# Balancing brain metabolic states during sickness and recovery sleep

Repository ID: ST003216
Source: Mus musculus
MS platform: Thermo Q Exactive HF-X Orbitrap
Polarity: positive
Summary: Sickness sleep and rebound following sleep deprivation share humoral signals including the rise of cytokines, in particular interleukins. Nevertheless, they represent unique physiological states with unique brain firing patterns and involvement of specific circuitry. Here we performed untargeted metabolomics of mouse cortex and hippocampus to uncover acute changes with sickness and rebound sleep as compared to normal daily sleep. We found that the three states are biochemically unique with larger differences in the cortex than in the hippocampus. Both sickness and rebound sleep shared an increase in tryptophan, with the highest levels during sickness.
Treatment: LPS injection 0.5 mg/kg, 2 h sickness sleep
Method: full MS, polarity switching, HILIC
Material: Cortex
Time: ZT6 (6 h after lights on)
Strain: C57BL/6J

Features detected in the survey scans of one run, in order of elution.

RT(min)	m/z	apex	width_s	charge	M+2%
22.75	122.0712	4.7e5	8	-	-
22.75	128.0818	4.1e5	9	-	-
22.75	152.0818	3.9e5	5	-	-
22.75	125.0821	3.8e5	8	-	-
22.75	117.0658	3.8e5	5	-	-
22.75	127.0865	3.7e5	6	-	-
22.75	138.0661	3.4e5	6	-	-
22.75	154.0974	2.7e5	6	-	-
22.75	167.0928	2.7e5	8	-	-
22.79	85.0760	2.3e6	6	-	-
22.79	151.0979	4.4e5	11	-	-
22.82	171.1127	3.8e6	35	-	-
22.82	194.0845	2.4e6	34	-	-
22.82	76.0392	3.0e5	7	-	-
22.86	217.1069	2.5e6	78	-	-
23.01	239.1388	4.9e6	69	-	-
23.13	112.0868	5.7e5	5	-	-
23.15	85.0759	1.7e6	3	-	-
23.15	103.0865	5.4e5	6	-	-
23.24	85.0760	5.8e5	5	-	-
23.24	103.0865	3.0e5	6	-	-
23.30	114.0662	3.9e6	32	-	-
23.32	217.1069	2.6e6	116	-	-
23.38	194.0845	2.9e6	32	-	-
23.38	85.0760	2.1e6	5	-	-
23.38	83.0603	1.8e6	340	1	-
23.38	110.0712	5.1e5	6	-	-
23.40	171.1127	4.3e6	32	-	-
23.40	104.0705	3.9e6	32	-	-
23.43	132.1019	1.3e6	10	-	-
23.47	194.0845	2.7e6	6	-	-
23.49	85.0760	5.3e5	5	-	-
23.55	130.1590	2.0e6	65	-	-
23.64	73.0760	7.2e5	5	-	-
23.66	104.0705	4.0e6	16	-	-
23.66	114.0662	3.7e6	26	-	-
23.72	85.0760	2.0e6	3	-	-
23.72	98.0712	1.2e6	5	-	-
23.72	103.0865	7.3e5	5	-	-
23.72	112.0869	7.3e5	5	-	-
23.72	110.0713	4.7e5	5	-	-
23.72	97.0760	4.0e5	5	-	-
23.72	137.0822	2.6e5	5	-	-
23.84	98.0712	1.0e6	5	-	-
23.84	85.0760	5.8e5	5	-	-
24.04	98.0712	3.1e6	5	-	-
24.04	112.0868	2.0e6	5	-	-
24.04	140.0818	1.6e6	5	-	-
24.04	137.0821	1.4e6	7	-	-
24.04	123.0664	1.1e6	7	-	-
24.04	110.0712	1.0e6	5	-	-
24.04	122.0712	7.4e5	5	-	-
24.04	165.0770	7.4e5	7	-	-
24.04	126.0661	6.9e5	5	-	-
24.04	97.0760	6.4e5	5	-	-
24.04	152.0818	6.2e5	5	-	-
24.04	136.0868	5.7e5	5	-	-
24.04	149.0821	5.7e5	7	-	-
24.04	154.0974	5.6e5	9	-	-
24.04	138.0661	5.5e5	5	-	-
24.04	167.0926	4.8e5	8	-	-
24.04	156.0767	4.7e5	5	-	-
24.04	163.0977	4.5e5	3	-	-
24.04	128.0817	3.9e5	5	-	-
24.04	125.0820	3.9e5	5	-	-
24.04	153.0770	3.8e5	8	-	-
24.04	142.0611	3.8e5	7	-	-
24.04	209.1031	3.7e5	5	-	-
24.04	150.0661	3.5e5	5	-	-
24.04	117.0658	3.5e5	6	-	-
24.04	100.0505	2.8e5	5	-	-
24.08	171.1127	4.5e6	47	-	-
24.08	104.0705	4.2e6	21	-	-
24.08	194.0845	3.4e6	41	-	-
24.14	85.0760	1.4e6	5	-	-
24.16	118.0861	2.8e6	52	-	-
24.24	190.1072	1.5e6	96	-	-
24.24	85.0760	1.3e6	5	-	-
24.35	114.0662	3.4e6	10	-	-
24.39	85.0760	1.1e6	3	-	-
24.39	103.0865	3.3e5	6	-	-
24.41	104.0705	4.5e6	14	-	-
24.41	118.0861	3.3e6	23	-	-
24.41	98.0712	8.7e5	6	-	-
24.41	112.0868	7.3e5	5	-	-
24.41	110.0712	4.3e5	5	-	-
24.41	122.0712	3.3e5	6	-	-
24.58	124.0969	1.3e6	8	-	-
24.62	171.1127	4.7e6	27	-	-
24.62	125.0708	4.4e6	54	-	-
24.62	190.1072	1.7e6	23	-	-
24.69	194.0844	3.8e6	31	-	-
24.69	132.1018	1.5e6	68	-	-
24.77	194.0843	3.7e6	6	-	-
24.77	85.0759	9.5e5	5	-	-
24.81	140.0817	5.4e5	11	-	-
24.81	137.0820	4.5e5	5	-	-
24.81	123.0664	4.0e5	8	-	-
24.81	179.0925	3.6e5	10	-	-
24.83	130.1589	2.9e6	87	-	-
24.90	85.0760	1.2e6	5	-	-
24.90	103.0865	4.2e5	10	-	-
24.98	104.0705	5.0e6	23	-	-
24.98	194.0844	4.1e6	16	-	-
24.98	118.0861	3.7e6	25	-	-
24.98	85.0760	1.3e6	5	-	-
24.98	112.0868	8.9e5	5	-	-
24.98	110.0712	8.8e5	5	-	-
24.98	122.0712	5.0e5	5	-	-
24.98	97.0760	4.9e5	5	-	-
24.98	137.0821	2.8e5	5	-	-
25.00	124.0969	1.4e6	9	-	-
25.13	112.0868	1.5e6	5	-	-
25.13	98.0712	1.3e6	5	-	-
25.13	85.0759	1.1e6	5	-	-
25.13	110.0711	9.1e5	5	-	-
25.13	97.0759	6.0e5	5	-	-
25.13	122.0711	5.8e5	5	-	-
25.13	137.0820	4.5e5	6	-	-
25.13	103.0864	3.9e5	7	-	-
25.13	136.0868	3.6e5	6	-	-
25.13	163.0976	3.3e5	6	-	-
25.23	217.1068	2.3e6	49	-	-
25.25	104.0705	5.3e6	8	-	-
25.25	239.1387	4.8e6	94	-	-
25.30	112.0868	8.3e5	5	-	-
25.30	85.0759	6.3e5	6	-	-
25.30	110.0712	6.1e5	5	-	-
25.30	122.0711	4.7e5	5	-	-
25.30	97.0759	4.6e5	5	-	-
25.30	136.0868	3.9e5	5	-	-
25.30	163.0977	3.4e5	6	-	-
25.30	125.0820	3.4e5	7	-	-
25.30	137.0820	3.3e5	7	-	-
25.30	103.0865	3.2e5	8	-	-
25.32	98.0712	9.5e5	5	-	-
25.32	140.0817	4.0e5	6	-	-
25.34	194.0844	4.2e6	16	-	-
25.36	114.0661	2.9e6	23	-	-
25.38	104.0704	5.8e6	10	-	-
25.38	118.0861	3.8e6	34	-	-
25.59	104.0705	5.7e6	8	-	-
25.59	110.0712	6.0e5	5	-	-
25.59	103.0865	5.9e5	7	-	-
25.59	76.0392	3.3e5	7	-	-
25.61	190.1072	1.9e6	65	-	-
25.65	88.0756	5.9e6	6	-	-
25.68	114.0662	2.7e6	8	-	-
25.68	98.0712	2.0e6	5	-	-
25.68	112.0868	1.5e6	5	-	-
25.68	137.0821	9.8e5	5	-	-
25.68	140.0817	9.6e5	5	-	-
25.68	123.0664	7.5e5	8	-	-
25.68	110.0712	6.0e5	6	-	-
25.68	122.0712	5.6e5	5	-	-
25.68	152.0817	4.4e5	5	-	-
25.68	165.0770	4.4e5	8	-	-
25.68	136.0869	4.3e5	5	-	-
25.68	149.0821	3.9e5	8	-	-
25.68	138.0661	3.5e5	5	-	-
25.68	163.0977	3.4e5	8	-	-
25.68	156.0766	3.1e5	6	-	-
25.68	167.0926	3.0e5	5	-	-
25.68	154.0973	3.0e5	6	-	-
25.68	176.0927	2.8e5	6	-	-
25.68	191.0926	2.8e5	7	-	-
25.68	170.0923	2.6e5	8	-	-
25.70	104.0705	5.2e6	7	-	-
25.72	85.0759	1.5e6	5	-	-
25.72	103.0865	3.7e5	5	-	-
25.74	212.0978	4.4e5	5	-	-
25.76	104.0705	5.9e6	7	-	-
25.76	239.1387	4.6e6	14	-	-
25.82	88.0756	6.2e6	5	-	-
25.88	137.0821	2.8e5	5	-	-
25.95	171.1127	5.2e6	14	-	-
25.97	98.0712	4.6e6	5	-	-
25.97	73.0760	3.2e6	5	-	-
25.97	112.0869	2.8e6	5	-	-
25.97	140.0818	2.0e6	5	-	-
25.97	137.0821	1.5e6	5	-	-
25.97	84.0556	1.1e6	5	-	-
25.97	110.0712	8.0e5	5	-	-
25.97	152.0818	7.4e5	5	-	-
25.97	97.0760	7.3e5	5	-	-
25.97	154.0974	7.1e5	6	-	-
25.97	126.0661	6.8e5	5	-	-
25.97	136.0869	6.1e5	5	-	-
25.97	128.0818	6.0e5	6	-	-
25.97	89.0709	5.9e5	5	-	-
25.97	167.0927	5.8e5	5	-	-
25.97	122.0712	5.3e5	5	-	-
25.97	142.0610	5.1e5	7	-	-
25.97	138.0661	4.6e5	5	-	-
25.97	125.0821	4.2e5	5	-	-
25.97	85.0760	3.7e5	5	-	-
25.97	143.0815	3.5e5	6	-	-
25.97	100.0505	3.5e5	5	-	-
25.97	129.0657	3.0e5	6	-	-
25.97	176.0926	2.9e5	5	-	-
